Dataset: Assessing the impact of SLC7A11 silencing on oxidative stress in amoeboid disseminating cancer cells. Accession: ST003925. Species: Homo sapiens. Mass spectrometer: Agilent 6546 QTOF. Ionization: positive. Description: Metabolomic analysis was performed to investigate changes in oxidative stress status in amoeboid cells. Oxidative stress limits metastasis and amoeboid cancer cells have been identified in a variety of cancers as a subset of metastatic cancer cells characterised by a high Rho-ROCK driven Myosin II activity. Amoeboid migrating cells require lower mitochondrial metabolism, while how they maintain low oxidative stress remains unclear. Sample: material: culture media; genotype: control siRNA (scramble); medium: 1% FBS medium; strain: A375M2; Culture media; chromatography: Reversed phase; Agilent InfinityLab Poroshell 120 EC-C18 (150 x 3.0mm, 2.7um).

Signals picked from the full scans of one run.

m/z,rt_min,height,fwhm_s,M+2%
144.101,8.96,4.2e4,7,-
551.202,8.96,3.8e4,5,-
141.065,8.96,3.7e4,7,-
507.227,8.96,2.6e4,5,-
793.321,8.96,2.5e4,5,17
101.070,8.96,2.3e4,7,-
441.063,8.96,2.1e4,6,-
179.116,8.96,2.1e4,7,-
699.165,8.96,2.0e4,5,-
545.184,8.96,1.8e4,5,-
721.143,8.96,1.7e4,6,-
311.106,8.96,1.7e4,7,24
110.059,8.96,1.6e4,7,-
787.307,8.96,1.4e4,5,-
765.327,8.96,1.4e4,5,-
162.049,8.96,1.2e4,5,-
303.069,8.96,1.2e4,5,-
809.291,8.96,1.1e4,5,-
267.063,8.96,1.1e4,7,-
115.085,8.96,9.4e3,9,-
737.111,8.96,9.3e3,5,-
670.951,8.96,8.8e3,7,-
501.004,8.96,8.8e3,9,-
197.395,8.96,8.0e3,5,-
125.070,8.96,7.9e3,9,-
411.036,8.96,7.6e3,6,-
815.307,8.96,7.6e3,5,-
676.965,8.96,7.5e3,8,-
485.038,8.96,6.4e3,7,-
108.080,8.98,7.6e3,7,-
444.184,9.00,1.7e4,7,-
566.840,9.00,7.5e3,22,-
215.083,9.00,6.4e3,7,-
680.188,9.01,1.4e4,8,-
171.111,9.01,1.4e4,5,-
308.191,9.01,6.7e3,6,-
123.078,9.03,1.0e4,7,-
212.145,9.03,8.1e3,11,-
497.188,9.03,6.7e3,8,-
390.879,9.05,3.7e4,19,-
